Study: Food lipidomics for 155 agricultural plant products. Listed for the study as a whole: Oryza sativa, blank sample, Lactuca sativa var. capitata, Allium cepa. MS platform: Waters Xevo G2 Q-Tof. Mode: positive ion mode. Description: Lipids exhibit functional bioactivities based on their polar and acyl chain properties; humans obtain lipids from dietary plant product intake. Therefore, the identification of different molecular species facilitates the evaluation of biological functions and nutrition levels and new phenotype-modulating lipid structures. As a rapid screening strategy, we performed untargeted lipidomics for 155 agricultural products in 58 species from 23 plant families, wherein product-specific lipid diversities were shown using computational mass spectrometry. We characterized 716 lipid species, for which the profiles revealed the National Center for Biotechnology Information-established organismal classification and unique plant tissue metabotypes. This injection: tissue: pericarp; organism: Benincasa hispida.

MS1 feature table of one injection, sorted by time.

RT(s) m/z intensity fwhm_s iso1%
410 892.539 6.6e2 5 -
410 780.561 6.6e2 1 -
410 1057.762 4.7e2 4 -
410 907.524 3.6e2 2 -
410 1469.943 3.6e2 3 -
411 858.693 5.3e2 3 -
411 438.470 5.2e2 3 -
411 871.696 5.1e2 2 -
411 338.335 4.1e2 3 -
411 782.584 3.7e2 3 -
411 1009.814 3.5e2 2 -
411 170.155 3.5e2 2 -
411 1439.968 4.5e2 5 -
411 147.931 9.6e2 3 -
411 139.123 6.7e2 2 -
411 710.473 6.0e2 4 -
411 1463.969 5.9e2 4 -
411 741.685 3.8e2 2 -
412 712.492 1.2e3 5 -
412 893.540 1.0e3 5 -
412 873.585 1.0e3 2 -
412 688.508 5.6e2 2 -
412 1078.850 4.7e2 5 54
412 859.692 4.2e2 3 -
412 697.479 4.1e2 2 -
412 691.510 4.0e2 4 -
412 714.507 1.0e3 8 46
412 874.751 5.5e2 4 56
412 895.549 4.1e2 5 -
412 536.437 4.0e2 3 -
412 167.039 3.9e2 2 -
412 758.572 9.1e2 2 -
412 565.553 5.8e2 2 -
412 1053.855 5.2e2 2 -
412 696.623 3.7e2 3 -
412 436.479 1.0e3 2 -
412 858.677 5.7e2 3 -
412 700.648 5.6e2 2 -
412 279.157 5.4e2 5 -
413 1466.980 1.0e3 4 -
413 498.527 9.9e2 4 32
413 689.496 7.5e2 3 -
413 870.701 6.1e2 3 -
413 1447.943 4.6e2 5 -
413 438.462 4.6e2 2 -
413 536.425 4.2e2 4 -
413 716.526 4.0e2 3 -
413 908.250 8.1e2 3 -
413 171.152 7.1e2 6 -
413 759.574 5.5e2 1 -
413 1462.973 4.7e2 4 -
413 156.143 4.4e2 5 -
413 1039.763 3.9e2 2 -
413 786.599 3.5e2 1 -
413 778.535 3.5e2 4 -
413 690.513 9.7e2 5 -
413 894.532 7.1e2 4 -
413 535.440 6.4e2 3 -
413 1039.777 5.0e2 4 -
413 128.110 8.6e2 10 -
413 1438.951 6.6e2 2 -
413 427.375 5.7e2 4 -
413 874.606 5.0e2 2 -
414 906.258 8.3e2 4 80
414 756.562 6.9e2 2 -
414 565.547 9.5e2 2 -
414 894.539 5.2e2 3 -
414 279.162 5.0e2 4 -
414 142.124 5.0e2 6 -
414 151.126 4.8e2 3 -
415 1467.002 8.1e2 3 -
415 183.146 7.4e2 3 -
415 759.567 6.8e2 1 37
415 907.526 3.8e2 4 -
415 149.021 1.1e3 2 -
415 906.243 9.3e2 2 -
415 688.478 7.9e2 5 -
415 575.559 5.6e2 2 -
415 1439.987 3.7e2 6 -
415 574.559 8.8e2 4 -
415 898.727 6.8e2 2 -
415 565.556 5.5e2 2 -
415 207.164 4.1e2 3 -
415 873.572 1.0e3 7 -
415 922.689 8.7e2 4 66
415 296.258 8.1e2 3 -
415 780.567 5.0e2 7 -
415 813.655 3.4e2 5 -
416 1448.971 5.8e2 4 -
416 713.480 3.9e2 3 -
416 581.463 5.3e2 2 -
416 486.768 3.4e2 3 -
416 758.568 1.1e3 2 -
416 595.472 3.3e2 2 -
416 893.521 7.0e2 1 -
417 867.627 6.1e2 2 -
417 301.217 4.6e2 6 -
417 812.627 3.9e2 2 -
417 557.526 4.3e2 2 -
417 898.702 4.2e2 2 -
417 922.708 4.0e2 3 -
417 780.557 8.4e2 3 -
417 712.484 7.9e2 2 -
417 714.496 6.2e2 2 -
417 575.554 4.9e2 1 -
417 207.158 4.7e2 4 -
417 691.518 4.2e2 3 -
418 1466.963 6.0e2 4 -
418 151.124 5.7e2 5 -
418 886.740 1.1e3 6 -
418 1440.985 3.5e2 1 -
419 688.489 8.7e2 8 -
419 740.682 6.5e2 2 -
419 595.485 6.1e2 4 -
419 167.037 4.1e2 14 -
419 718.685 4.0e2 2 -
419 1464.988 1.2e3 4 -
419 781.707 3.7e2 2 -
419 768.683 3.4e2 2 -
419 849.282 5.9e2 5 -
419 427.382 5.7e2 3 -
419 129.103 5.6e2 5 -
419 893.556 5.1e2 4 -
419 170.154 3.4e2 3 -
419 782.727 6.2e2 2 -
419 139.126 5.6e2 1 -
420 884.707 7.1e2 1 -
420 183.149 5.4e2 2 -
420 137.108 3.4e2 2 -
420 723.655 1.2e3 2 -
420 190.961 8.2e2 4 -
420 155.113 7.6e2 3 -
420 594.476 5.7e2 1 -
420 125.109 5.3e2 5 -
420 873.606 4.7e2 2 -
420 754.697 4.4e2 2 -
420 768.702 4.4e2 4 -
420 718.677 3.8e2 3 -
420 740.676 8.0e2 2 -
420 723.629 6.8e2 2 -
420 715.498 4.8e2 2 -
420 887.745 9.3e2 2 -
420 171.150 9.1e2 3 -
420 734.662 4.9e2 2 -
420 695.465 4.6e2 2 -
420 536.441 4.1e2 1 -
420 142.123 3.7e2 1 -
420 891.698 3.6e2 4 -
421 758.567 1.0e3 7 -
421 1447.936 4.0e2 1 -
421 844.600 6.8e2 1 -
421 1442.017 5.2e2 4 -
422 724.666 9.1e2 4 -
422 581.465 4.9e2 4 -
422 782.700 3.8e2 2 -
422 1467.992 9.5e2 4 -
422 419.306 5.7e2 2 -
422 139.125 5.0e2 2 -
422 609.592 4.7e2 2 -
422 710.470 4.0e2 2 -
422 800.748 6.1e2 2 -
422 893.540 5.2e2 3 -
422 1441.989 4.7e2 3 -
422 1424.961 4.3e2 3 -
422 736.675 4.1e2 3 -
422 689.490 3.7e2 8 -
422 838.754 3.4e2 3 -
423 724.654 9.8e2 2 -
423 750.699 6.1e2 4 42
423 907.515 5.8e2 1 -
423 715.519 3.4e2 2 -
423 764.708 1.1e3 4 -
423 690.514 7.5e2 2 -
423 780.556 5.3e2 1 -
423 156.135 4.6e2 2 -
423 1440.982 8.0e2 4 -
423 691.509 7.1e2 2 -
423 158.153 5.0e2 2 -
423 392.280 4.4e2 2 -
423 188.960 1.0e3 7 -
423 169.127 5.8e2 2 -
423 594.491 5.2e2 3 -
423 1471.952 4.2e2 2 -
423 763.707 4.1e2 2 -
423 594.461 3.6e2 3 -
424 765.715 7.4e2 2 -
424 338.348 4.6e2 1 -
424 610.615 4.0e2 7 -
424 1445.945 3.3e2 3 -
424 748.616 1.0e3 2 -
424 758.555 8.9e2 5 72
424 855.516 5.7e2 4 -
424 594.475 1.2e3 11 -
424 748.606 9.6e2 4 -
424 750.679 7.0e2 3 -
424 1464.964 6.4e2 5 -
424 756.547 6.2e2 4 -
424 155.117 5.8e2 2 -
424 908.529 4.5e2 4 -
424 710.478 3.9e2 3 -
424 654.658 3.6e2 2 -
424 195.126 3.3e2 6 -
424 893.533 8.7e2 6 74
424 749.606 7.8e2 1 -
424 909.784 7.3e2 1 -
424 855.529 6.0e2 3 -
424 171.151 5.1e2 3 -
424 766.726 4.8e2 3 -
424 301.211 3.6e2 7 -
425 864.717 6.8e2 5 53
425 301.219 4.8e2 4 -
425 889.756 4.5e2 8 -
425 786.601 3.5e2 3 -
425 892.528 5.8e2 3 -
425 595.469 4.6e2 11 -
426 125.112 4.9e2 6 -
426 894.736 4.6e2 8 -
426 199.175 4.6e2 6 -
426 908.795 3.3e2 9 -
427 1440.975 7.6e2 6 -
427 767.663 6.6e2 4 -
427 756.540 6.2e2 6 -
427 155.121 6.1e2 18 -
427 151.126 4.8e2 6 -
427 750.600 3.5e2 3 -
427 882.668 6.7e2 7 -
427 868.695 6.6e2 6 -
427 697.478 5.1e2 2 -
427 237.112 5.0e2 4 -
427 872.640 4.1e2 4 -
427 163.150 3.5e2 6 -
428 818.607 8.9e2 8 -
428 787.447 7.8e2 5 -
428 942.759 7.2e2 5 -
428 1469.004 4.6e2 12 -
428 209.083 3.5e2 10 -
428 930.761 3.3e2 7 -
429 789.452 1.1e3 6 -
429 929.745 9.1e2 5 -
429 883.717 6.0e2 5 -
429 780.555 5.8e2 6 -
429 688.503 5.4e2 8 -
429 892.533 5.0e2 6 -
429 766.638 4.9e2 5 -
429 900.738 4.8e2 3 -
429 716.512 4.0e2 6 -
429 207.158 3.8e2 9 -
429 777.608 3.4e2 7 -
430 810.710 6.1e2 5 -
430 139.125 5.5e2 9 -
430 199.168 5.3e2 8 -
430 1449.966 4.0e2 8 -
430 870.719 3.7e2 6 -
430 125.105 3.5e2 5 -
431 893.727 1.0e3 7 -
431 893.557 5.8e2 7 -
431 756.557 5.2e2 6 -
431 114.090 4.5e2 8 -
431 151.122 4.4e2 8 -
431 580.469 4.0e2 5 -
431 809.663 3.8e2 5 -
433 1006.807 1.2e3 3 -
433 712.492 1.0e3 14 49
433 934.758 7.5e2 5 -
433 758.560 6.5e2 4 -
433 894.784 6.4e2 6 -
433 904.720 5.9e2 5 -
433 895.762 4.7e2 9 -
433 895.674 1.1e3 2 43
433 961.768 9.2e2 3 -
433 960.762 8.1e2 5 -
433 946.773 6.2e2 5 -
433 409.382 5.8e2 3 -
433 809.695 5.0e2 7 -
433 688.471 4.3e2 7 -
434 715.495 6.7e2 3 -
434 911.661 5.8e2 6 -
434 1020.814 5.5e2 5 -
434 170.156 5.1e2 3 -
434 627.591 5.8e2 5 -
434 139.123 5.1e2 5 -
434 964.769 4.4e2 3 -
434 907.517 3.7e2 7 -
435 780.547 8.0e2 5 -
435 575.495 5.0e2 5 -
436 427.382 5.7e2 4 -
436 820.609 5.3e2 3 -
436 716.519 4.2e2 4 -
436 167.037 4.0e2 4 -
436 714.494 7.8e2 2 -
436 736.684 7.0e2 3 -
436 698.662 5.4e2 4 -
436 1443.017 5.0e2 2 93
436 156.141 4.4e2 4 -
436 756.565 4.1e2 1 -
436 894.772 4.6e2 5 -
436 782.556 4.1e2 3 -
437 1467.019 8.1e2 8 -
437 626.579 6.9e2 1 -
437 651.624 5.7e2 4 -
437 652.627 4.4e2 2 -
437 916.556 5.2e2 2 -
437 142.125 4.5e2 13 -
437 698.674 4.3e2 1 -
437 840.725 3.7e2 1 -
438 111.092 4.3e2 15 -
438 778.721 4.2e2 2 -
438 894.532 4.2e2 3 -
438 812.644 3.9e2 2 -
438 139.128 3.3e2 2 -
438 981.286 1.1e3 1 -
438 980.290 5.8e2 2 -
438 125.108 4.5e2 5 -
438 689.493 4.4e2 2 -
438 920.776 5.5e2 4 -
438 129.103 5.2e2 7 -
438 1443.998 5.0e2 5 38
438 874.586 3.4e2 1 -
438 719.432 3.3e2 2 -
438 690.517 7.8e2 3 -
438 301.215 4.2e2 2 -
438 155.121 3.3e2 2 -
439 840.707 4.1e2 3 39
439 594.488 1.2e3 3 51
439 688.490 7.9e2 7 -
439 171.149 8.6e2 3 -
439 980.275 7.0e2 3 -
439 594.464 6.0e2 4 -
439 717.439 4.8e2 2 -
439 1466.990 4.9e2 5 -
439 371.313 4.3e2 1 -
439 892.533 4.3e2 3 -
440 171.152 5.9e2 3 -
440 114.094 5.8e2 1 -
440 338.336 5.4e2 2 -
440 695.448 4.4e2 1 -
440 1468.012 4.1e2 3 -
440 149.933 9.9e2 9 -
440 465.494 6.3e2 1 -
440 982.273 6.0e2 4 81
440 199.172 4.3e2 2 -
440 862.612 3.6e2 1 -
440 197.166 3.3e2 3 -
440 691.500 8.6e2 2 -
440 155.115 7.3e2 3 -
440 756.552 4.7e2 6 -
440 652.607 3.7e2 2 -
440 158.158 3.3e2 7 -
441 128.108 1.1e3 8 -
441 907.723 4.0e2 2 -
441 183.144 3.9e2 3 -
441 780.527 7.0e2 1 -
441 894.531 5.6e2 1 -
441 392.284 5.1e2 2 -
441 534.421 4.2e2 4 -
441 909.751 3.7e2 6 -
441 752.670 5.2e2 6 -
441 689.504 4.5e2 1 -
441 741.668 3.6e2 1 -
441 868.729 7.8e2 4 -
441 714.493 7.3e2 5 -
441 1443.000 4.7e2 1 -
441 279.158 3.7e2 3 -
441 894.739 3.5e2 2 -
442 712.484 1.1e3 12 -
442 740.681 6.3e2 3 -
442 125.110 4.1e2 7 -
442 710.478 3.5e2 5 -
442 690.505 8.1e2 1 -
442 652.596 5.6e2 2 -
442 149.025 1.0e3 5 -
442 465.504 9.1e2 4 -
442 704.627 7.2e2 5 -
442 1106.889 4.3e2 2 -
442 199.175 3.5e2 2 -
443 392.289 7.8e2 16 -
443 535.437 7.2e2 3 -
443 688.472 5.6e2 4 49
443 170.153 4.6e2 2 -
443 1468.036 3.8e2 4 105
443 695.464 3.3e2 4 -
443 758.569 1.0e3 3 -
443 171.149 7.2e2 1 -
443 871.684 6.4e2 3 -
443 688.505 4.0e2 3 -
443 893.548 1.1e3 4 -
443 756.536 3.5e2 3 -
443 427.362 3.4e2 2 -
444 125.106 6.8e2 5 -
444 740.659 5.8e2 2 -
444 158.155 4.9e2 3 -
444 907.512 3.7e2 1 -
444 907.753 6.1e2 4 -
444 464.522 5.7e2 3 -
444 156.139 5.0e2 8 -
444 691.505 4.8e2 8 -
444 781.562 4.0e2 2 -
444 713.496 3.8e2 2 -
444 149.931 1.3e3 12 -
444 868.711 7.5e2 3 -
